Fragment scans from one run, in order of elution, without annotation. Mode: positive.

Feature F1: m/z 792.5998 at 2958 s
strong (>30%): 184.0734 733.5169
medium (5-30%): 146.9821 185.0760 587.5394 734.5216 735.5253
weak (<5%): 125.0008 158.9599 226.9512 588.5395 609.5200 726.5905 728.5118 729.5142 731.4843 789.5710 790.5171

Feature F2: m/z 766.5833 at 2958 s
strong (>30%): 184.0737 707.4986 766.5757
medium (5-30%): 146.9815 164.0065 185.0754 195.0042 226.9544 430.9138 561.5230 583.5165 708.5045
weak (<5%): 127.1486 362.9248 585.5048 587.5062 625.5288 709.4910

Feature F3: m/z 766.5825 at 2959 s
strong (>30%): 184.0740 707.4980 766.5710
medium (5-30%): 146.9822 164.0096 185.0739 195.0016 226.9521 561.5183 583.5002 708.4979 709.5034
weak (<5%): 120.9648 362.9297 393.2961 430.9154 562.5225 711.4860

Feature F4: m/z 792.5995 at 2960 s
strong (>30%): 184.0732 733.5153 792.5917
medium (5-30%): 146.9829 164.0080 185.0764 587.5435 588.5422 609.5191 731.5206 734.5175 735.5257 789.6151
weak (<5%): 124.9989 186.0723 728.5261 754.5358 790.5643

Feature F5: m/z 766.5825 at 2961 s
strong (>30%): 184.0738 707.4974 766.5735
medium (5-30%): 146.9825 164.0074 185.0766 195.0043 226.9509 430.9072 561.5235 583.5057 708.5042 709.5096
weak (<5%): 120.9700 158.9617 362.9238 393.2921 597.4858

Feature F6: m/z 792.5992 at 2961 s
strong (>30%): 184.0738
medium (5-30%): 146.9810 185.0778 186.0817 198.9702 226.9493 587.5372 588.5402 609.5139 610.5206 728.5227 733.5129 734.5162 735.5172 789.6337
weak (<5%): 164.0089 790.5093 790.6313

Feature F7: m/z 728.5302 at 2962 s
strong (>30%): 184.0737 685.4357 686.4393
medium (5-30%): 146.9810 545.4594 669.4493 687.4429
weak (<5%): 135.1198 226.9516 285.0384 339.2867 362.2786 523.4727 670.4587 688.4424

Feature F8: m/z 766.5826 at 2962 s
strong (>30%): 184.0730 707.4983
medium (5-30%): 146.9808 164.0078 195.0014 226.9514 362.9269 561.5236 583.5026 708.5016 709.5132 711.4923
weak (<5%): 108.0788 158.9690 185.0773 584.5107 627.5344 710.5146

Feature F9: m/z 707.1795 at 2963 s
strong (>30%): 184.0732
medium (5-30%): 185.0776 226.9524 329.2379 552.3441 607.3956 663.4493 704.4814
weak (<5%): 299.0674 357.0644 362.9209 465.2166 495.2594 664.4409 665.4507 703.5125 704.1967 705.1808

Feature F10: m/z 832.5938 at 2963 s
strong (>30%): 184.0730 649.5134 650.5203 766.5693 773.5045 832.5838
medium (5-30%): 146.9816 173.0777 226.9533 341.3005 430.9152 506.3754 627.5333 650.5775 767.5726 774.5118 775.5123 830.5626

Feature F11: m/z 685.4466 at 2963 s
strong (>30%): 225.0462 356.0638 465.2029 522.3505

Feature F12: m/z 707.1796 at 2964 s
strong (>30%): 184.0733
medium (5-30%): 185.0765 186.0766 551.3331 607.3950 608.3984 663.4474 664.4547 704.5007
weak (<5%): 140.1810 226.9516 227.9516 339.2847 353.3084 362.9160 362.9401 417.2612 497.2589

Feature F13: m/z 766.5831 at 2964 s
strong (>30%): 184.0730 707.4992 766.5728
medium (5-30%): 146.9815 164.0074 195.0027 226.9500 561.5220 583.4995 708.4985 709.5116
weak (<5%): 125.0023 185.0779 263.2778 562.5226 623.5151 705.4775 711.5158

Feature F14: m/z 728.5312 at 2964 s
strong (>30%): 184.0728 685.4336 686.4381
medium (5-30%): 146.9812 545.4516 669.4437 687.4366
weak (<5%): 164.9910 339.2885 340.2997 362.2782 523.4805 524.4751 543.1152 546.4599 547.4744 670.4512 688.4461

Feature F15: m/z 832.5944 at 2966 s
strong (>30%): 146.9815 184.0726 773.5123 832.5839
medium (5-30%): 226.9503 430.9082 465.2236 627.5326 649.5208 650.5342 651.5256 766.5720 767.5826 768.5817 774.5133 774.5662 776.5725 777.5136

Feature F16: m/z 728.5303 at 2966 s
strong (>30%): 184.0726 685.4342 686.4391
medium (5-30%): 146.9814 545.4526 669.4445 670.4573 687.4391 688.4437 728.5225
weak (<5%): 211.0228 285.0376 361.2770 467.0905 468.1078 546.4586 703.4454 726.5221

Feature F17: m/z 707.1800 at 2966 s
strong (>30%): 184.0732
medium (5-30%): 185.0775 186.0767 226.9519 329.2405 551.3301 607.3940 608.3925 663.4583 664.4645 703.4879 704.1979 704.5015 705.1291 705.4968
weak (<5%): 643.5197 665.4661 705.5389

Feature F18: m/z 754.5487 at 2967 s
strong (>30%): 146.9811 164.0067 184.0737 361.2737 392.2951 571.4665 685.4363 695.4581 696.4615
medium (5-30%): 226.9504 362.2760 549.4819 550.4858 572.4717 573.4774 686.4371 687.4512 697.4741

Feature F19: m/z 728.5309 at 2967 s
strong (>30%): 184.0735 685.4352 686.4382
medium (5-30%): 146.9807 545.4548 669.4442 687.4432
weak (<5%): 226.9533 285.0348 339.2901 523.4692 524.4925 682.4931

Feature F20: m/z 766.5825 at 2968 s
strong (>30%): 184.0725 707.4971 766.5728
medium (5-30%): 146.9819 164.0081 195.0012 226.9498 561.5256 562.5278 583.5042 708.5005 709.5079
weak (<5%): 120.9656 185.0761 186.0774 281.2778 362.9230 705.4772

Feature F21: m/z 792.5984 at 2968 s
strong (>30%): 184.0733 733.5123 792.5873
medium (5-30%): 146.9823 185.0760 587.5426 588.5424 609.5167 734.5136 735.5233
weak (<5%): 186.0762 362.9362 465.2190 610.5281 728.5230 732.5005 788.5935 790.5482

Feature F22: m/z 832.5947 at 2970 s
strong (>30%): 146.9821 184.0730 649.5116 766.5743 773.5084 774.5079
medium (5-30%): 164.0048 226.9477 313.1997 362.9180 465.2325 466.2271 650.5151 650.5934 651.5270 707.4921 767.5763 777.5477

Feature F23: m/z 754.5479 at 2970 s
strong (>30%): 146.9814 184.0726 361.2707 571.4672 695.4604
medium (5-30%): 269.2211 307.2998 362.2778 392.2925 465.2136 549.4843 572.4672 573.4826 685.4381 686.4374 694.5108 696.4606 697.4826

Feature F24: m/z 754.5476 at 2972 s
strong (>30%): 146.9815 184.0729 361.2722 362.2772 571.4692 572.4781 685.4360 695.4614 696.4637 754.5370
medium (5-30%): 203.1788 269.2281 389.3028 392.2929 549.4854 686.4431 697.4772 752.5612

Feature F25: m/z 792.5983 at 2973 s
strong (>30%): 184.0738 733.5144 792.5869
medium (5-30%): 146.9828 185.0757 587.5427 588.5441 609.5213 734.5197 735.5217
weak (<5%): 111.1162 226.9526 610.5241 696.4651 728.5231 789.5658 790.5171 790.5745

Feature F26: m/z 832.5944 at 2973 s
strong (>30%): 649.5173 766.5731 773.5083 774.5164 832.5881
medium (5-30%): 146.9815 173.0783 184.0734 226.9474 465.2160 650.5229 653.5444 707.4943 767.5707 771.5023 775.5211 776.5710 778.5278

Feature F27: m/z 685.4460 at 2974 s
strong (>30%): 146.9812 164.0103 197.9820 223.0657 225.0436 226.9466 267.0027 298.7173 311.1117 341.0213 355.0656 359.0285 377.2984 392.3167 397.2200 429.0948 563.5369 674.6695

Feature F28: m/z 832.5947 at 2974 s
strong (>30%): 146.9804 184.0727 649.5115 773.5143 774.5069
medium (5-30%): 226.9489 329.2396 430.9105 469.2700 566.8856 650.5253 651.5148 766.5675 767.5677 767.7202 768.5776 777.5322 810.5994

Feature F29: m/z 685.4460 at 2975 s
strong (>30%): 685.4370
weak (<5%): 149.0481 167.0566 223.0647 226.9515 233.1803 285.0096 329.2552 341.0202 343.0219 345.2126 355.0694 356.0662 359.0232 372.1121 429.0836 430.1080 679.4697

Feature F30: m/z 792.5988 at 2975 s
strong (>30%): 184.0731 733.5160 792.5872
medium (5-30%): 146.9814 587.5441 609.5170 734.5226 735.5338
weak (<5%): 164.9950 185.0763 198.9722 329.2352 430.9207 588.5386 728.5103 731.4902 736.5216 790.5365

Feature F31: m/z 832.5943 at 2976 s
strong (>30%): 146.9826 184.0734 649.5190 650.5180 766.5687 773.5108 774.5176
medium (5-30%): 164.0101 173.0774 226.9519 465.2208 506.3529 634.8882 650.5880 767.5690 768.5697 772.4974 775.5220

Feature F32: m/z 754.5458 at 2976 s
strong (>30%): 146.9816 184.0714 361.2727 571.4717 695.4610
medium (5-30%): 164.0105 203.1812 226.9498 362.2771 392.2933 549.4857 572.4696 573.4814 685.4348 686.4375 696.4658 697.4792 698.4985

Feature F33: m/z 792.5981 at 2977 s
strong (>30%): 184.0733 733.5115 792.5874
medium (5-30%): 146.9822 164.0094 185.0771 587.5398 609.5203 728.5157 734.5212 735.5186
weak (<5%): 186.0791 198.9737 589.5535 696.4954 730.4797 770.5533 790.5499

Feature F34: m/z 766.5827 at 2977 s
strong (>30%): 184.0737 707.4959 766.5739
medium (5-30%): 146.9818 164.0056 185.0768 226.9506 362.9257 561.5204 583.5080 708.5010 709.5078
weak (<5%): 195.0041 329.2474 430.9125 562.5292 585.5104 626.5092

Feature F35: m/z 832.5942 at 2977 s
strong (>30%): 146.9812 184.0737 649.5104 650.5117 766.5681 767.5670 773.5073 774.5084 774.5771
medium (5-30%): 226.9486 465.2095 548.3129 653.5687 707.4947 767.6025 768.5727 775.5090 830.5757

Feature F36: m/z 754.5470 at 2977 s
strong (>30%): 146.9818 184.0730 361.2729 571.4705 695.4619 754.5386
medium (5-30%): 203.1806 226.9514 362.2782 392.2907 478.3347 551.5101 572.4763 573.4813 685.4341 696.4675 697.4690 752.5643

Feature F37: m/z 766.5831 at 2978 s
strong (>30%): 146.9813 184.0736 707.5001 766.5727
medium (5-30%): 164.0086 185.0769 195.0035 226.9506 362.9256 561.5294 583.5054 708.4994 709.5025
weak (<5%): 294.9458 329.2425 430.9166 584.5117 764.5165

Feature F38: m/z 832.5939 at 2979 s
strong (>30%): 184.0735 649.5153 766.5735 773.5079 832.5844
medium (5-30%): 146.9813 226.9500 329.2397 341.3053 465.2132 650.5178 650.5775 653.5418 767.5731 768.5807 774.5164 775.5137 830.5696

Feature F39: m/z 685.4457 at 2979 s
strong (>30%): 685.4365
weak (<5%): 106.9518 207.0348 226.9514 285.0161 341.0233 342.0100 355.0692 356.0738 357.0714 358.0706 359.0276 360.0271 362.9242 429.0884 431.0835 465.2189 656.1553

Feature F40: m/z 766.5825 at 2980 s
strong (>30%): 184.0730 707.4971 766.5712
medium (5-30%): 146.9816 164.0075 195.0026 226.9519 561.5295 562.5331 583.5047 708.5081 709.5132
weak (<5%): 185.0753 265.2559 362.9228 393.2960 584.5117 711.5086

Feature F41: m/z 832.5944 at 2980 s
strong (>30%): 146.9819 184.0734 649.5267 650.5201 707.4836 766.5724 773.5156 774.5074
medium (5-30%): 226.9486 627.5433 628.5281 650.5790 767.5820 768.5920 776.5353 777.5353 778.5434 810.5988

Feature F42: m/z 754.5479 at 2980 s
strong (>30%): 146.9819 184.0733 361.2751 362.2775 392.2933 571.4695 685.4332 695.4620 696.4684
medium (5-30%): 133.0990 203.1832 389.3035 393.2908 549.4863 572.4764 573.4846 697.4768 698.4646

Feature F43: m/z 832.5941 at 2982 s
strong (>30%): 146.9810 184.0733 649.5115 766.5697 773.5115 832.5841
medium (5-30%): 465.2138 628.5350 650.5175 651.5221 653.5344 707.5037 708.5068 767.5865 768.5738 774.5139 775.5713 828.5323

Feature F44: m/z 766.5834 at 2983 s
strong (>30%): 184.0734 707.4974 766.5729
medium (5-30%): 146.9810 164.0063 185.0797 195.0026 226.9519 561.5249 583.5078 708.5035
weak (<5%): 294.9380 362.9349 562.5347 563.5334 584.5079 708.2994 709.5043

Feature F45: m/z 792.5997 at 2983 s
strong (>30%): 184.0731 733.5134
medium (5-30%): 146.9833 185.0775 186.0759 198.9747 587.5396 588.5408 609.5280 610.5244 734.5170 735.5108 737.5380 789.6157
weak (<5%): 226.9494 729.4573 788.5505 789.5526

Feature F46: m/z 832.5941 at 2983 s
strong (>30%): 184.0741 649.5154 650.5165 766.5703 773.5123 774.5283 832.5858
medium (5-30%): 146.9811 167.1493 226.9513 341.3050 430.9201 489.2426 528.3393 550.3391 767.5746 774.5894 776.5831

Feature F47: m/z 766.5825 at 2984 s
strong (>30%): 184.0739 707.4987
medium (5-30%): 146.9808 164.0077 185.0795 195.0014 226.9520 294.9363 362.9255 430.9156 561.5197 562.5318 583.5071 708.5010
weak (<5%): 104.1089 120.9656 705.4791 763.5134

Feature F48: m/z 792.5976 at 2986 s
strong (>30%): 184.0726 733.5124 792.5887
medium (5-30%): 146.9815 185.0771 587.5417 588.5355 609.5283 728.5242 729.4943 734.5172 735.5312
weak (<5%): 186.0776 279.2711 307.3038 727.5739 730.4762 790.6198

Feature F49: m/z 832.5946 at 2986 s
strong (>30%): 649.5208 773.5089 832.5858
medium (5-30%): 135.0043 146.9797 184.0755 226.9534 465.2121 650.5214 651.5141 653.5474 707.5026 766.5707 767.5843 768.4899 774.5093 775.5105 777.5554

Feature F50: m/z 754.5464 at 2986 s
strong (>30%): 146.9810 184.0724 361.2733 571.4730 695.4621
medium (5-30%): 164.0066 203.1784 226.9512 307.3037 329.2452 362.2754 392.2998 549.4926 572.4685 573.4847 685.4406 696.4692 697.4702

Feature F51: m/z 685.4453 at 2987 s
strong (>30%): 685.4380
medium (5-30%): 355.0709
weak (<5%): 205.0918 223.0578 226.9525 255.1581 284.0512 329.2517 330.2484 359.0298 360.0303 371.0999 398.2320 413.1925 431.0909 431.9159 481.1841 665.2587

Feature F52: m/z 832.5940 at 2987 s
strong (>30%): 146.9818 766.5680 773.5099 832.5862
medium (5-30%): 184.0749 206.0561 226.9529 465.2126 489.2527 649.5198 650.5242 651.5271 707.5044 708.4899 767.5726 774.5167 775.5457 776.6086

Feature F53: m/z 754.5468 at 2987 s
strong (>30%): 146.9816 184.0736 361.2744 362.2773 571.4733 695.4608 754.5374
medium (5-30%): 164.0094 164.9929 203.1782 226.9535 307.2990 389.3003 465.2113 573.4872 685.4393 696.4694 698.5005

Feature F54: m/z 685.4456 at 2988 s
strong (>30%): 146.9848 223.0673 226.9546 285.0067 299.0576 329.2439 341.0188 355.0692 359.0268 360.0318 407.2955 429.0893 568.3050
medium (5-30%): 242.9226 281.0566 350.2256 397.2410 430.8543

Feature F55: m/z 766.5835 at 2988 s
strong (>30%): 184.0735 707.4976 708.5024
medium (5-30%): 146.9816 158.9636 164.0089 185.0745 195.0045 226.9504 329.2465 362.9269 561.5268 562.5175 583.5069 709.5063
weak (<5%): 225.2579 294.9318 465.2131

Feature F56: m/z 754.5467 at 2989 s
strong (>30%): 146.9823 184.0735 361.2754 571.4730 695.4612 754.5380
medium (5-30%): 164.0088 226.9506 294.3134 362.2773 392.2983 549.4911 573.4807 685.4402 686.4376 694.5111 696.4684 697.4963

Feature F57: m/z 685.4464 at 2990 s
strong (>30%): 685.4383
medium (5-30%): 226.9550 355.0682
weak (<5%): 158.9594 159.9690 208.0314 223.0643 224.0631 294.9388 297.1075 341.0294 362.9382 429.0824 430.0815 430.9127 465.2192 619.4403 683.5279

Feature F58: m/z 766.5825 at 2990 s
strong (>30%): 146.9810 184.0730 707.5002 766.5729
medium (5-30%): 164.0096 195.0023 226.9520 362.9224 430.9152 465.2125 562.5295 583.5052 584.5098 708.5038 709.4946
weak (<5%): 185.0781 294.9372 710.4983

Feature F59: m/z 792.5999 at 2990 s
strong (>30%): 184.0730 733.5117
medium (5-30%): 146.9823 185.0779 226.9511 587.5394 609.5214 734.5199 735.5279
weak (<5%): 186.0779 279.2670 362.9184 465.2104 465.2715 610.5291 730.4820 731.4988 788.5142

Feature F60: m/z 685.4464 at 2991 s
strong (>30%): 685.4361
medium (5-30%): 149.0452 226.9495 285.0132 355.0687
weak (<5%): 147.0760 158.9637 181.0495 225.0432 267.0027 329.2488 330.2501 341.0172 345.2173 374.0876 420.8751 429.0857 465.2294

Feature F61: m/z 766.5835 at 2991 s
strong (>30%): 184.0730 707.4958
medium (5-30%): 124.9978 146.9812 164.0086 185.0770 195.0014 226.9511 362.9231 430.9146 465.2154 561.5258 561.5789 562.5275 583.4997 708.5020 709.5029 764.5466

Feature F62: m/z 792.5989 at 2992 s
strong (>30%): 146.9816 184.0736 733.5125 734.5094
medium (5-30%): 164.0076 185.0757 198.9780 226.9502 362.9213 430.9137 587.5425 588.5368 609.5311 728.5198 730.4844 735.5221 754.5493 789.6062

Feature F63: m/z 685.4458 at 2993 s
strong (>30%): 158.9647 223.0671 226.9509 355.0686 357.0778 359.0269 360.0302 361.0208 371.1049 373.0826 430.0887 465.2171
medium (5-30%): 202.0559 209.9455 224.0600 239.0855 329.2430 337.2613

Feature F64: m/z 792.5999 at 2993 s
strong (>30%): 184.0730 733.5152
medium (5-30%): 124.9991 146.9818 185.0775 186.0782 226.9514 587.5458 609.5203 734.5168 735.5188 789.6262 792.5910
weak (<5%): 164.0057 198.9772 605.4817 611.5369 788.5489

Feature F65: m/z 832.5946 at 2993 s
strong (>30%): 184.0763 226.9535 649.5200 766.5737 774.5062 832.5872
medium (5-30%): 146.9823 422.8943 430.9100 498.9023 507.3602 627.5234 650.5223 707.5081 767.5782 768.5681 773.5013 778.5521

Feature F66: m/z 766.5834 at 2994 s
strong (>30%): 184.0732 226.9510 707.4977
medium (5-30%): 146.9812 164.0082 185.0727 195.0027 362.9272 430.9155 561.5209 562.5391 583.5074 708.5007 709.5143
weak (<5%): 158.9657 186.0812 227.9589 465.2163

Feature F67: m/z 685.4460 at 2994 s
strong (>30%): 685.4357
medium (5-30%): 149.0477 158.9648 174.9385 221.0817 226.9503 227.1179 239.0886 274.8873 285.0107 297.0755 355.0735 356.0699 358.0854 371.1059 430.0884 430.9243 465.2160

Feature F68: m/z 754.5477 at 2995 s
strong (>30%): 146.9814 184.0748 226.9515 361.2752 571.4700 695.4597 697.4711
medium (5-30%): 145.9978 158.9646 164.0154 329.2337 362.2738 362.9344 389.3035 392.2882 570.5137 572.4774 696.4717

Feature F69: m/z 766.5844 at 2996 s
strong (>30%): 184.0739 707.4964 766.5738
medium (5-30%): 146.9812 158.9647 164.0079 195.0030 226.9513 362.9296 430.9131 561.5183 562.5275 583.5035 708.4980 709.4824
weak (<5%): 120.9671 164.9918 185.0779

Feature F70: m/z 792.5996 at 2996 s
strong (>30%): 184.0727 792.5914
medium (5-30%): 146.9817 158.9664 164.0058 185.0778 226.9532 430.9139 609.5227 611.5356 728.5212 733.5150 734.5155 735.5314 789.6169
weak (<5%): 242.9221 610.5228 727.5519

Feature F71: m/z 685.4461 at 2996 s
strong (>30%): 685.4386
medium (5-30%): 158.9612 223.0656 226.9545 228.9632 285.0140 329.2472 355.0694 356.0661 357.0643 359.0240 360.0540 371.1037 397.2422 431.1021 465.2215
weak (<5%): 360.0256 373.1100

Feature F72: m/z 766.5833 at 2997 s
strong (>30%): 184.0735 226.9511 707.4972 766.5728
medium (5-30%): 146.9804 155.1800 158.9657 164.0067 185.0762 195.0025 294.9373 362.9236 430.9128 561.5165 562.5166 563.5196 708.5025
weak (<5%): 587.5020

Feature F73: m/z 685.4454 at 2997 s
strong (>30%): 226.9518 685.4362
medium (5-30%): 223.0636 224.0632 227.9487 271.1556 296.8540 329.2453 335.7078 355.0731 360.0268 362.9290 371.0981 397.2274 429.0983 474.9967 481.2087 617.1152

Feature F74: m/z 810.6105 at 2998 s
strong (>30%): 146.9821 184.0730 751.5202
medium (5-30%): 185.0762 226.9524 362.9266 605.5453 627.5298 628.5391 752.5418
weak (<5%): 147.9757 265.9622 294.9449 420.8796 526.3224 528.3430 749.5214 754.5486

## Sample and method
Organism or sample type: Homo sapiens
Acquired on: maXis
Study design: Sputum samples from people with cystic fibrosis are compared with samples from non-CF (healthy) individuals by LC-MS/MS on a maXis instrument. The design supports a comparison of disease groups.
Material: sputum
Method: maXis instrument, HPLC
Clinical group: cystic fibrosis
Study: CF sputum HPLC CF v non-CF maxis
